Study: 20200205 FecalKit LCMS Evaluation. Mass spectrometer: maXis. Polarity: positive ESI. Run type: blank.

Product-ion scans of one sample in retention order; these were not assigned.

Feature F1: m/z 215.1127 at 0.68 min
{"mz": [84.930,112.963,126.968,131.053,170.005,173.087,173.932,174.953,174.971,180.938,190.968,192.982,199.104,215.113],
 "intensity": [0.18,0.07,0.04,0.04,0.04,0.04,0.04,0.04,0.05,0.06,0.04,0.04,0.04,1.00]}

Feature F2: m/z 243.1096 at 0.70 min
{"mz": [119.877,144.884,167.050,173.087,175.082,178.893,186.045,188.959,191.136,202.076,214.105,214.939,215.117,243.110],
 "intensity": [0.06,0.05,0.06,0.10,0.07,0.05,0.04,0.05,0.05,0.06,0.04,0.05,0.17,1.00]}

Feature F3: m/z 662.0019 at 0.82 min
{"mz": [113.073,287.930,344.970,366.745,384.836,433.979,490.405,548.723,562.825,596.775,619.825,622.034,640.997,659.989],
 "intensity": [0.13,0.07,0.07,0.07,0.07,0.07,0.09,0.07,0.13,0.08,0.07,0.17,0.07,1.00]}

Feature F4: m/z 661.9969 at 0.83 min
{"mz": [245.924,277.105,370.956,457.977,479.527,486.848,497.323,504.714,520.764,540.012,590.816,620.047,622.027,659.983],
 "intensity": [0.11,0.09,0.09,0.13,0.12,0.09,0.10,0.09,0.10,0.14,0.09,0.11,0.26,1.00]}

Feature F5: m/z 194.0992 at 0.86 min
{"mz": [112.893,120.926,128.941,130.974,135.020,136.021,146.972,162.948,170.904,170.970,176.957,176.987,194.098],
 "intensity": [0.05,0.06,0.09,0.06,0.54,0.13,0.09,0.06,0.11,0.11,0.03,0.07,1.00]}

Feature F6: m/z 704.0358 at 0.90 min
{"mz": [358.928,360.801,431.192,434.810,478.479,497.130,497.832,514.937,541.295,592.949,602.020,639.067,644.008,645.020],
 "intensity": [0.06,0.08,0.07,0.06,0.06,0.06,0.05,0.06,0.08,0.06,0.13,0.07,1.00,0.21]}

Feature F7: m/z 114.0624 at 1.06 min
{"mz": [86.032,86.965,90.918,98.977,100.913,100.997,114.066],
 "intensity": [0.07,0.07,0.10,0.12,0.07,0.13,1.00]}

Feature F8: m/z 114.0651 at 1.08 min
{"mz": [90.919,91.918,95.981,97.037,111.987,114.064],
 "intensity": [0.19,0.14,0.18,0.11,0.12,1.00]}

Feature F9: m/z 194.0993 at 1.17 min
{"mz": [84.930,123.095,125.011,130.979,135.020,148.966,148.986,151.924,152.949,164.965,165.980,170.952,182.033,194.101],
 "intensity": [0.07,0.08,0.09,0.07,0.19,0.13,0.08,0.10,0.07,0.07,0.07,0.08,0.10,1.00]}

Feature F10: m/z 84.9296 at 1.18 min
{"mz": [84.930,84.995],
 "intensity": [1.00,0.05]}

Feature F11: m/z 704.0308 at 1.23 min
{"mz": [140.894,189.922,267.920,278.835,541.999,546.888,574.804,602.011,622.035,644.007,645.016,645.135,660.310,667.807],
 "intensity": [0.03,0.03,0.03,0.03,0.03,0.03,0.05,0.03,0.03,1.00,0.14,0.03,0.03,0.03]}

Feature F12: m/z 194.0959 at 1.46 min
{"mz": [84.933,85.035,89.032,107.022,118.893,131.979,135.019,136.025,152.944,174.958,179.929,186.059],
 "intensity": [0.33,0.21,0.27,0.46,0.20,0.21,1.00,0.24,0.47,0.21,0.18,0.27]}
